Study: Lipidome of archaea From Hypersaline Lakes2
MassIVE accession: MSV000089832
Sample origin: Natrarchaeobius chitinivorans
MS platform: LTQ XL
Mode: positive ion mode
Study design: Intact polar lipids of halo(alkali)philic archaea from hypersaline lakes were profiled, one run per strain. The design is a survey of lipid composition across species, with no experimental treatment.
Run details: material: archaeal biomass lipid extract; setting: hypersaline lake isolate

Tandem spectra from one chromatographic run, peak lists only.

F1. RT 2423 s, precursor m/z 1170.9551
mz 784.7762; abundance 9
mz 1033.7322; abundance 9
mz 1034.9354; abundance 8
mz 1035.7917; abundance 78
mz 1095.9948; abundance 8
mz 1096.6438; abundance 100
mz 1103.6216; abundance 22
mz 1125.6552; abundance 8
mz 1151.8083; abundance 24
mz 1152.9769; abundance 22

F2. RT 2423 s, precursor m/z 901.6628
mz 231.0956; abundance 2
mz 249.0085; abundance 20
mz 733.7427; abundance 4
mz 869.7651; abundance 49
mz 870.6926; abundance 17
mz 883.6135; abundance 100
mz 884.6453; abundance 36

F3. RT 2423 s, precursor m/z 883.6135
mz 231.0731; abundance 16
mz 249.0474; abundance 100
mz 337.4027; abundance 31
mz 435.4379; abundance 8
mz 449.4756; abundance 11
mz 529.3680; abundance 75
mz 530.4421; abundance 12
mz 585.4636; abundance 61
mz 586.5314; abundance 10
mz 603.4231; abundance 20

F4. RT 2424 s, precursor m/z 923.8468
mz 271.0760; abundance 76
mz 643.4734; abundance 100
mz 644.4463; abundance 30
mz 675.8278; abundance 33
mz 755.7308; abundance 57
mz 756.8011; abundance 24
mz 811.8519; abundance 29
mz 891.7810; abundance 64
mz 892.8069; abundance 25
mz 905.8267; abundance 38

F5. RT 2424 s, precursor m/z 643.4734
mz 209.1410; abundance 12
mz 271.1302; abundance 44
mz 289.1479; abundance 7
mz 363.2126; abundance 100
mz 364.1533; abundance 17
mz 365.1696; abundance 13
mz 457.3955; abundance 31
mz 531.4601; abundance 11
mz 611.3300; abundance 21
mz 625.5646; abundance 17

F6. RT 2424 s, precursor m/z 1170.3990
mz 1031.6849; abundance 18
mz 1032.4684; abundance 11
mz 1033.6904; abundance 15
mz 1035.1489; abundance 14
mz 1035.7913; abundance 100
mz 1096.5713; abundance 49
mz 1103.7705; abundance 23
mz 1125.4962; abundance 13
mz 1151.8922; abundance 37
mz 1153.1313; abundance 24

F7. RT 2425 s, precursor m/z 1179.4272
mz 923.7880; abundance 17
mz 924.8088; abundance 4
mz 963.6516; abundance 3
mz 964.7295; abundance 10
mz 965.8227; abundance 15
mz 967.6707; abundance 100
mz 968.7246; abundance 26
mz 1109.8077; abundance 3
mz 1115.2314; abundance 2
mz 1176.9673; abundance 3

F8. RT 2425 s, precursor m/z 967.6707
mz 315.0585; abundance 100
mz 673.8267; abundance 7
mz 675.9700; abundance 5
mz 933.7867; abundance 3
mz 934.7744; abundance 2
mz 935.8068; abundance 39
mz 936.7031; abundance 7
mz 965.7816; abundance 83

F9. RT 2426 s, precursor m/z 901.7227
mz 231.0539; abundance 3
mz 249.0826; abundance 22
mz 733.5828; abundance 3
mz 869.6142; abundance 46
mz 870.7122; abundance 20
mz 883.5911; abundance 100
mz 884.6605; abundance 43

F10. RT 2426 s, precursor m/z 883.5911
mz 217.0857; abundance 11
mz 231.0734; abundance 15
mz 249.0289; abundance 100
mz 435.4908; abundance 6
mz 449.4814; abundance 6
mz 529.3967; abundance 78
mz 530.4154; abundance 9
mz 585.3702; abundance 52
mz 586.4420; abundance 10
mz 603.4443; abundance 29

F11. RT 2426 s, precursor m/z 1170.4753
mz 1031.6364; abundance 22
mz 1035.1376; abundance 25
mz 1035.8295; abundance 100
mz 1096.1572; abundance 28
mz 1096.7958; abundance 50
mz 1103.5532; abundance 32
mz 1125.6483; abundance 10
mz 1151.8623; abundance 49
mz 1152.8430; abundance 26
mz 1153.6379; abundance 11

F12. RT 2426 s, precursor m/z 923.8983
mz 271.0166; abundance 80
mz 643.3995; abundance 100
mz 644.4731; abundance 28
mz 675.8383; abundance 33
mz 755.8190; abundance 58
mz 756.7979; abundance 27
mz 811.7816; abundance 33
mz 891.7612; abundance 68
mz 892.7517; abundance 30
mz 905.8066; abundance 34
